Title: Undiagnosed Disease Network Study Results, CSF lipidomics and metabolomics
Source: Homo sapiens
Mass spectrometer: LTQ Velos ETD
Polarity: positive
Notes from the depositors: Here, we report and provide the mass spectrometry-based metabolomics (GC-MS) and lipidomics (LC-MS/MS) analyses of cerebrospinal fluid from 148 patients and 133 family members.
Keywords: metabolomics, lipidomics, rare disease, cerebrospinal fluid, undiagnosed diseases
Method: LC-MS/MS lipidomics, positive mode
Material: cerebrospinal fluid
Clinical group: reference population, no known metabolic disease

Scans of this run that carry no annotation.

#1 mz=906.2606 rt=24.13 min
147.0660 = 15, 149.0453 = 46, 167.0556 = 3, 182.9554 = 1, 184.0739 = 21, 185.0768 = 3, 207.0327 = 16, 209.0113 = 2, 221.0850 = 71, 223.0639 = 2, 225.0436 = 34, 226.2548 = 1, 239.0953 = 20, 239.9701 = 2, 266.9996 = 16, 281.0519 = 53, 285.0105 = 28, 295.1050 = 4, 299.0623 = 35, 324.9865 = 3, 326.9669 = 7, 341.0187 = 91, 343.1429 = 2, 344.9777 = 8, 355.0707 = 100, 359.0296 = 53, 369.2823 = 1, 400.9855 = 20, 415.0375 = 21, 418.9987 = 5, 429.0898 = 25, 475.0027 = 7, 489.0525 = 3, 661.1559 = 2, 699.1331 = 1, 806.9827 = 2

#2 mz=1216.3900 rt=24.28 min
506.1661 = 14, 519.1840 = 27, 616.5249 = 100, 621.6068 = 79, 692.8604 = 24, 711.5878 = 64, 851.9775 = 77, 882.6646 = 86, 996.8659 = 24, 1005.1143 = 22, 1026.1567 = 60, 1066.7822 = 54, 1098.0398 = 39, 1099.0399 = 17, 1116.8879 = 47, 1126.9664 = 21, 1128.8743 = 40, 1131.3174 = 27, 1140.6543 = 9, 1147.7518 = 49, 1155.9865 = 44, 1156.8848 = 20, 1160.7810 = 21, 1165.2324 = 34, 1171.0338 = 20, 1178.1567 = 75

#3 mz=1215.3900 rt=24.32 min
469.2667 = 21, 503.1088 = 11, 571.1782 = 14, 738.5029 = 65, 769.1636 = 22, 792.5823 = 41, 851.7432 = 45, 881.5438 = 27, 882.8553 = 29, 916.9663 = 19, 934.7357 = 33, 939.7722 = 8, 959.6483 = 22, 977.9285 = 23, 985.3853 = 100, 1019.4422 = 11, 1078.4178 = 10, 1086.9730 = 23, 1097.0238 = 9, 1099.1840 = 40, 1100.2981 = 21, 1102.9968 = 13, 1130.2251 = 87, 1147.9368 = 31, 1156.0969 = 60, 1168.0680 = 20, 1169.4412 = 21, 1176.9921 = 7, 1179.2640 = 56, 1197.1620 = 59, 1198.3170 = 65, 1207.4576 = 31

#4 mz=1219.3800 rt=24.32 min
630.3692 = 31, 729.0364 = 58, 791.1762 = 25, 978.8770 = 24, 1032.2981 = 34, 1045.0415 = 53, 1056.8207 = 26, 1078.8917 = 19, 1123.0963 = 20, 1134.3728 = 42, 1158.9054 = 57, 1161.4233 = 14, 1166.0933 = 30, 1174.9702 = 28, 1180.0250 = 100, 1201.7219 = 59

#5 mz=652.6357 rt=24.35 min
197.0725 = 4, 255.3140 = 6, 283.1984 = 8, 297.2890 = 100, 309.2412 = 11, 310.3029 = 6, 311.3027 = 82, 313.1464 = 5, 324.0151 = 12, 342.3934 = 10, 385.3921 = 5, 410.1668 = 6, 453.3387 = 4, 457.1066 = 4, 465.4343 = 6, 469.4914 = 7, 509.4691 = 7, 516.9330 = 6, 525.0131 = 5, 564.5424 = 4, 565.6426 = 6, 568.0521 = 5, 590.5479 = 4, 592.5533 = 16, 593.2703 = 9, 594.5803 = 14, 595.3630 = 7, 610.5398 = 4, 613.3973 = 5, 616.6211 = 8, 617.2787 = 20, 633.9964 = 22, 634.8501 = 67, 635.4769 = 98, 636.1992 = 8, 644.2961 = 8

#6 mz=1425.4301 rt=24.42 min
625.2188 = 22, 789.2881 = 14, 880.8491 = 12, 887.5236 = 15, 892.7808 = 21, 922.4144 = 23, 1089.7896 = 26, 1098.9017 = 8, 1119.5377 = 28, 1130.8658 = 12, 1140.6094 = 26, 1145.6954 = 7, 1168.2797 = 21, 1191.0272 = 15, 1250.2617 = 18, 1276.1870 = 22, 1282.9991 = 14, 1288.7330 = 10, 1294.8597 = 40, 1324.2471 = 36, 1337.9622 = 11, 1339.9425 = 49, 1340.9557 = 16, 1343.1245 = 30, 1358.2045 = 14, 1362.5417 = 50, 1365.9382 = 23, 1366.6281 = 24, 1368.0073 = 24, 1372.2285 = 17, 1380.2797 = 24, 1388.9545 = 9, 1390.1836 = 24, 1407.0789 = 100, 1408.0759 = 80, 1422.8042 = 14

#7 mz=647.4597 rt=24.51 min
147.1173 = 1, 189.1645 = 1, 291.1152 = 1, 347.1783 = 4, 385.2303 = 1, 403.2409 = 1, 441.2931 = 11, 442.2969 = 1, 591.3984 = 3, 647.4608 = 100

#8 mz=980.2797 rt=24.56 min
147.0661 = 22, 149.0453 = 61, 167.0562 = 5, 207.0331 = 17, 209.0122 = 5, 221.0850 = 80, 225.0437 = 43, 239.0957 = 22, 265.0193 = 2, 266.9998 = 17, 281.0521 = 100, 283.0319 = 2, 285.0107 = 24, 295.1046 = 5, 299.0625 = 58, 324.9879 = 5, 326.9668 = 13, 339.0369 = 1, 341.0188 = 89, 342.9998 = 1, 344.9774 = 14, 355.0708 = 81, 359.0297 = 56, 400.9856 = 15, 415.0380 = 42, 418.9965 = 4, 429.0898 = 19, 460.9527 = 2, 475.0047 = 8, 489.0601 = 2, 503.1095 = 2, 534.9709 = 1

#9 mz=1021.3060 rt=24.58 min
310.2821 = 18, 511.2845 = 12, 519.4423 = 12, 543.2936 = 14, 598.4522 = 13, 614.5126 = 13, 639.5579 = 20, 663.9094 = 51, 719.7491 = 18, 747.7132 = 15, 785.8879 = 15, 821.5143 = 13, 851.7304 = 19, 861.3024 = 22, 905.8332 = 25, 926.0690 = 14, 930.6984 = 14, 933.3658 = 13, 935.8207 = 40, 936.6833 = 72, 947.6769 = 16, 960.7856 = 84, 961.7769 = 100, 963.0031 = 61, 963.7178 = 56, 974.9217 = 15, 983.7184 = 27, 985.7917 = 40, 991.1103 = 13, 993.1257 = 13, 996.5323 = 16, 1002.8117 = 88, 1003.9338 = 90, 1010.4654 = 20, 1012.3800 = 31, 1013.1988 = 13

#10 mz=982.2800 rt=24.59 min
147.0658 = 28, 149.0451 = 89, 207.0329 = 20, 221.0849 = 98, 222.0855 = 22, 223.0818 = 14, 225.0436 = 50, 227.0389 = 8, 239.0961 = 28, 266.9995 = 14, 281.0521 = 100, 282.0524 = 34, 283.0495 = 23, 285.0103 = 23, 286.0092 = 9, 299.0621 = 60, 300.0627 = 17, 301.0609 = 14, 326.9659 = 10, 341.0186 = 87, 342.0184 = 37, 343.0166 = 31, 344.9770 = 11, 355.0706 = 67, 356.0708 = 29, 357.0693 = 28, 359.0296 = 48, 360.0312 = 20, 361.0261 = 18, 400.9863 = 12, 402.9817 = 11, 415.0377 = 26, 416.0381 = 11, 417.0360 = 25, 429.0883 = 15, 431.0888 = 10

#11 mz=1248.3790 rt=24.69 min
140.1838 = 2, 163.0604 = 5, 164.8327 = 2, 176.9322 = 2, 207.0339 = 3, 207.0692 = 6, 210.7901 = 1, 221.0842 = 2, 223.0641 = 11, 224.0643 = 2, 225.0428 = 4, 237.0800 = 100, 238.0811 = 17, 242.2348 = 2, 272.8746 = 1, 281.0511 = 4, 299.0654 = 3, 307.9115 = 1, 311.0985 = 7, 341.0102 = 2, 431.4760 = 1, 857.7717 = 2, 868.3480 = 2, 1106.9600 = 2, 1200.8116 = 2

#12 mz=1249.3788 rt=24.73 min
163.0596 = 8, 232.9904 = 6, 237.0800 = 100, 238.0800 = 33, 239.0771 = 20, 249.0247 = 9, 265.9225 = 6, 274.7912 = 8, 276.9028 = 6, 377.8338 = 7, 380.9657 = 7, 436.1456 = 7, 446.1255 = 6, 583.8275 = 6, 921.0887 = 8, 956.3879 = 7, 986.7458 = 6, 1192.6133 = 6

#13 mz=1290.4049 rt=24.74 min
720.6678 = 48, 766.3818 = 25, 967.3544 = 27, 1044.7023 = 26, 1205.8320 = 100, 1207.8571 = 28, 1228.8462 = 19, 1229.9479 = 57, 1272.9082 = 64

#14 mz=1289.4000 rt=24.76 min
487.1819 = 10, 616.4680 = 13, 654.2866 = 15, 764.7213 = 62, 805.0530 = 40, 881.3663 = 6, 882.1576 = 21, 974.8954 = 19, 1005.2161 = 30, 1037.8693 = 37, 1104.8914 = 26, 1116.3156 = 31, 1122.1356 = 26, 1133.7146 = 64, 1164.2400 = 21, 1172.2524 = 10, 1175.8403 = 43, 1204.5574 = 39, 1207.7621 = 17, 1211.2351 = 22, 1225.7159 = 53, 1229.7491 = 13, 1231.1195 = 41, 1232.0853 = 21, 1238.8151 = 15, 1239.9714 = 40, 1244.8171 = 21, 1253.4344 = 31, 1270.8092 = 47, 1271.7548 = 100

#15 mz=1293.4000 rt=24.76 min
647.8532 = 25, 755.1692 = 22, 820.8398 = 49, 917.4417 = 39, 928.8642 = 76, 965.0538 = 60, 994.1981 = 39, 1059.7100 = 37, 1131.0725 = 29, 1143.7101 = 29, 1147.6997 = 21, 1164.7048 = 34, 1179.4641 = 96, 1217.7703 = 71, 1221.5812 = 55, 1236.0437 = 100, 1237.2468 = 63, 1238.2111 = 100, 1240.1981 = 28, 1240.9875 = 65, 1248.9949 = 61, 1249.9780 = 12, 1275.5068 = 47, 1276.3080 = 34

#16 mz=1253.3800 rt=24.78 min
980.2934 = 2, 981.2809 = 1, 982.2806 = 2, 1202.6901 = 4, 1204.1525 = 100, 1204.8494 = 1

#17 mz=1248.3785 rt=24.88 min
682.2277 = 1, 683.2134 = 1, 766.4655 = 1, 903.6840 = 1, 905.4940 = 2, 978.6024 = 1, 979.4652 = 3, 1165.7092 = 1, 1187.4950 = 1, 1190.9268 = 2, 1192.7784 = 1, 1200.0544 = 13, 1201.2565 = 100, 1202.3517 = 1, 1209.1764 = 2, 1213.9083 = 1, 1220.9504 = 1, 1231.7915 = 2, 1232.6177 = 3

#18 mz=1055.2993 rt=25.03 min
250.9958 = 7, 265.0713 = 7, 267.0608 = 14, 268.0164 = 7, 269.1345 = 10, 281.0928 = 60, 282.0161 = 27, 283.1278 = 26, 284.0689 = 7, 295.1733 = 6, 299.0208 = 8, 341.0856 = 10, 342.1057 = 13, 343.0834 = 21, 355.0372 = 100, 356.0399 = 95, 357.0840 = 70, 358.0900 = 28, 369.1652 = 5, 415.0803 = 7, 417.0932 = 6, 429.1851 = 49, 430.1470 = 37, 431.1074 = 47, 432.1539 = 21, 503.1043 = 27, 504.1594 = 34, 505.1917 = 31, 506.1672 = 30, 578.2598 = 9, 579.1458 = 10, 580.1599 = 12, 801.2469 = 5, 1024.2017 = 6, 1039.0624 = 12, 1040.1124 = 56

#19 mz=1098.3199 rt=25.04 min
269.0093 = 7, 315.3610 = 11, 415.3105 = 15, 498.4415 = 11, 702.1944 = 11, 753.6663 = 7, 754.5270 = 19, 778.3597 = 6, 791.1669 = 19, 857.6619 = 33, 909.8873 = 26, 912.1177 = 8, 915.7523 = 35, 1013.7392 = 21, 1039.8301 = 100, 1040.7661 = 24, 1062.7974 = 17, 1064.1168 = 18, 1071.6470 = 10, 1076.0502 = 4, 1076.7615 = 17, 1079.8799 = 46, 1080.9623 = 15, 1081.8860 = 9

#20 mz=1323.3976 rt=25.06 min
151.8576 = 3, 163.0604 = 5, 174.1700 = 3, 177.0690 = 3, 184.1359 = 3, 184.7978 = 3, 205.2204 = 4, 207.0691 = 5, 223.0643 = 11, 225.0428 = 4, 237.0800 = 100, 238.0806 = 15, 239.0771 = 9, 250.2399 = 3, 311.0995 = 7, 356.0320 = 3, 506.0699 = 3, 511.3410 = 3, 617.3152 = 3, 892.5409 = 3, 991.6966 = 3, 1231.7041 = 3

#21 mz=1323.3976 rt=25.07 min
149.0458 = 3, 163.0611 = 6, 207.0696 = 7, 218.1522 = 3, 223.0648 = 11, 225.0430 = 6, 237.0800 = 100, 237.7262 = 2, 238.0808 = 19, 281.0520 = 3, 311.0996 = 5, 367.4246 = 2, 368.8607 = 2, 382.0863 = 2, 398.8331 = 2, 735.5939 = 2, 787.5303 = 2, 875.8982 = 2, 919.8674 = 2, 967.5794 = 2, 1124.5349 = 3, 1139.6748 = 2

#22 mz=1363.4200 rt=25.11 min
358.3916 = 27, 887.0059 = 25, 953.7168 = 58, 973.3756 = 18, 1023.6967 = 39, 1036.1146 = 20, 1047.7670 = 14, 1107.9545 = 49, 1117.0347 = 14, 1189.8672 = 22, 1213.6945 = 21, 1217.4503 = 44, 1247.6550 = 23, 1278.5167 = 47, 1288.9031 = 30, 1302.3315 = 31, 1302.9574 = 9, 1314.8700 = 56, 1320.8209 = 34, 1335.6323 = 23, 1343.3301 = 100, 1344.0918 = 15, 1344.8658 = 78, 1345.6499 = 74

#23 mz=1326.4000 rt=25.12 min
135.8664 = 5, 207.0680 = 9, 223.0639 = 8, 237.0799 = 100, 238.0807 = 31, 239.0764 = 27, 351.2290 = 6, 358.3425 = 4, 442.8930 = 4, 525.1362 = 6, 630.7107 = 5, 739.1700 = 6, 756.9736 = 6, 815.6931 = 5, 836.8165 = 6, 843.4006 = 5, 881.0995 = 5, 881.2165 = 5, 1077.3357 = 6, 1188.0745 = 5

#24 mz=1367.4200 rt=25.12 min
671.9128 = 13, 754.2738 = 23, 992.2526 = 22, 1063.2716 = 36, 1122.9163 = 28, 1208.6077 = 53, 1217.3778 = 100, 1256.0337 = 58, 1282.4734 = 9, 1301.0315 = 28, 1329.6061 = 16, 1348.4447 = 16, 1349.6915 = 46

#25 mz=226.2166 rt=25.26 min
72.1048 = 12, 83.1129 = 5, 99.1112 = 3, 100.1195 = 100, 101.1224 = 1, 108.9023 = 2, 110.1127 = 2, 111.0762 = 2, 126.1454 = 1, 127.1102 = 7, 138.1732 = 2, 140.1776 = 11, 141.1663 = 67, 142.1502 = 2, 144.1170 = 1, 150.1578 = 16, 151.1594 = 3, 152.1742 = 1, 154.1433 = 2, 155.1709 = 6, 163.1213 = 1, 166.0672 = 74, 167.1466 = 68, 168.1856 = 35, 169.2119 = 10, 184.1594 = 11, 184.9759 = 6, 193.2439 = 6, 197.9612 = 2, 208.1896 = 35, 209.2251 = 16

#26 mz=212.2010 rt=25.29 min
70.9688 = 1, 97.1190 = 5, 108.0798 = 2, 108.9564 = 4, 118.1507 = 2, 125.1190 = 2, 135.1163 = 2, 136.1275 = 6, 137.1588 = 3, 140.1614 = 4, 141.1077 = 100, 150.1686 = 4, 152.1733 = 33, 153.1793 = 40, 154.1737 = 19, 170.1339 = 13, 170.9839 = 3, 180.1785 = 1, 194.1106 = 41, 195.1730 = 16

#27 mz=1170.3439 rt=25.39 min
519.1612 = 37, 661.9915 = 27, 1086.7201 = 37, 1127.6213 = 35, 1132.9569 = 30, 1136.1240 = 100, 1136.8164 = 10, 1154.1418 = 54

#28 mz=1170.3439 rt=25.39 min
841.8142 = 85, 967.3887 = 100, 1020.8171 = 36, 1049.2347 = 31, 1079.3945 = 22, 1082.1283 = 24, 1110.5474 = 37, 1112.2433 = 92, 1113.7357 = 27, 1134.8835 = 34, 1139.0500 = 54, 1144.9178 = 86, 1151.1431 = 47, 1153.1583 = 79

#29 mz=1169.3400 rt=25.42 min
424.3301 = 27, 519.8912 = 28, 785.9398 = 25, 843.1183 = 49, 870.4132 = 21, 885.9030 = 73, 895.7849 = 30, 899.7514 = 22, 932.9484 = 26, 934.7679 = 82, 963.4857 = 22, 969.0469 = 63, 1001.7773 = 21, 1049.4727 = 11, 1109.9808 = 56, 1111.3958 = 100, 1113.4189 = 52, 1133.3981 = 48, 1133.9994 = 11, 1135.4424 = 39, 1139.1549 = 11, 1151.9218 = 48, 1152.8849 = 56

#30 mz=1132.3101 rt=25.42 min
267.0267 = 10, 267.9645 = 7, 268.9980 = 7, 269.9948 = 7, 281.0325 = 29, 282.1061 = 16, 283.0670 = 20, 284.0219 = 9, 287.1469 = 5, 295.2098 = 7, 325.0457 = 5, 325.9089 = 6, 326.9259 = 7, 341.0480 = 23, 342.0408 = 14, 343.0551 = 21, 344.0995 = 5, 355.0668 = 69, 356.0542 = 67, 357.0446 = 90, 358.0529 = 25, 359.0433 = 12, 429.0741 = 72, 430.0741 = 55, 431.0987 = 100, 432.0506 = 47, 433.1758 = 21, 503.1039 = 14, 504.1423 = 17, 505.1774 = 25, 506.1824 = 8, 507.1862 = 9, 579.3033 = 10, 1099.3260 = 7, 1114.6692 = 19, 1115.4266 = 51

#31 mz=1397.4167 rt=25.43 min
142.0045 = 3, 149.0441 = 6, 163.0607 = 5, 178.9420 = 3, 207.0696 = 7, 215.2016 = 3, 223.0645 = 13, 237.0798 = 100, 238.0801 = 18, 239.0765 = 10, 281.0522 = 4, 324.9088 = 3, 359.7942 = 3, 552.6366 = 4, 922.1298 = 3, 1131.0432 = 3

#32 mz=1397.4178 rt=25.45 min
122.0745 = 2, 149.0435 = 3, 163.0606 = 5, 179.8724 = 2, 207.0685 = 7, 212.7613 = 2, 223.0641 = 12, 225.0433 = 6, 237.0797 = 100, 238.0797 = 19, 279.1757 = 3, 311.0935 = 3, 578.0351 = 3, 739.9042 = 3, 748.0266 = 3, 813.2253 = 3, 870.7261 = 2, 1000.3820 = 2, 1002.1188 = 3, 1392.9729 = 3

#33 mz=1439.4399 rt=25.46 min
363.3621 = 17, 581.7786 = 48, 725.0151 = 27, 1127.0145 = 45, 1253.0179 = 19, 1274.7142 = 25, 1353.7339 = 35, 1363.2892 = 100, 1375.7885 = 60, 1382.1962 = 42, 1391.8877 = 20, 1397.2955 = 89, 1404.0383 = 16

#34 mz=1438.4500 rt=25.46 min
425.3060 = 35, 768.3498 = 22, 877.9821 = 46, 957.8295 = 13, 968.2389 = 14, 1001.9208 = 15, 1010.1155 = 16, 1023.2467 = 18, 1094.2090 = 32, 1129.5341 = 95, 1192.5872 = 38, 1234.7545 = 28, 1337.2367 = 78, 1356.8185 = 17, 1372.9156 = 77, 1375.1423 = 100, 1375.9209 = 40, 1377.8586 = 49, 1378.9292 = 60, 1386.9459 = 15, 1419.9910 = 41, 1421.1586 = 56

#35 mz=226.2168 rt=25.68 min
58.0824 = 5, 98.1274 = 1, 99.0945 = 2, 127.0494 = 10, 127.8761 = 1, 137.1696 = 1, 138.1708 = 2, 141.1025 = 60, 144.1910 = 1, 151.1665 = 2, 152.1696 = 2, 164.0568 = 1, 166.1010 = 94, 167.1357 = 54, 168.1947 = 24, 180.2073 = 4, 185.1315 = 4, 192.8120 = 5, 196.1821 = 1, 198.1708 = 1, 208.1566 = 28, 209.2051 = 11, 210.9243 = 1, 226.2203 = 100

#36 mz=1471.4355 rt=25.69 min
177.9338 = 3, 207.0695 = 8, 218.8838 = 3, 223.0656 = 15, 224.0939 = 3, 225.0431 = 6, 237.0800 = 100, 238.0802 = 15, 239.0755 = 7, 311.1003 = 5, 385.2261 = 3, 411.9673 = 4, 489.2424 = 3, 500.7650 = 4, 516.1454 = 4, 602.5843 = 3, 614.5181 = 3, 668.4987 = 4, 901.3190 = 4, 1034.0739 = 3, 1085.8213 = 3, 1301.9767 = 3

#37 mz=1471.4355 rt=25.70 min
1053.2065 = 1, 1125.1566 = 1, 1126.3711 = 2, 1127.2692 = 3, 1199.2239 = 2, 1200.4119 = 3, 1201.2693 = 6, 1408.3484 = 1, 1409.3152 = 1, 1421.8090 = 17, 1422.6138 = 36, 1423.2878 = 100

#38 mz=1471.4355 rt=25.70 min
94.9782 = 2, 113.0989 = 3, 196.9500 = 3, 207.0690 = 5, 223.0639 = 14, 224.0593 = 3, 225.0419 = 6, 237.0799 = 100, 238.0801 = 16, 274.2097 = 3, 281.0537 = 4, 281.9330 = 3, 291.1717 = 3, 311.0976 = 7, 397.9782 = 3, 409.7289 = 3, 473.0628 = 3, 559.4992 = 3, 615.9504 = 3, 636.8514 = 3, 740.5911 = 3, 861.7106 = 3, 979.5194 = 3, 1150.0815 = 3, 1447.4944 = 3

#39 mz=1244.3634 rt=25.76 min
887.7637 = 44, 1203.8745 = 62, 1214.0321 = 83, 1226.0762 = 100, 1226.8724 = 20

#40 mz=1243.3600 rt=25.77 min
501.2606 = 6, 549.0452 = 8, 899.6252 = 9, 900.8051 = 14, 987.9367 = 16, 1005.4234 = 3, 1077.7517 = 16, 1114.9126 = 24, 1165.6355 = 9, 1185.8027 = 16, 1189.9937 = 7, 1192.0624 = 21, 1196.6346 = 32, 1197.9631 = 14, 1209.2139 = 20, 1210.7727 = 30, 1214.8101 = 11, 1219.9572 = 5, 1224.8665 = 61, 1225.9760 = 100
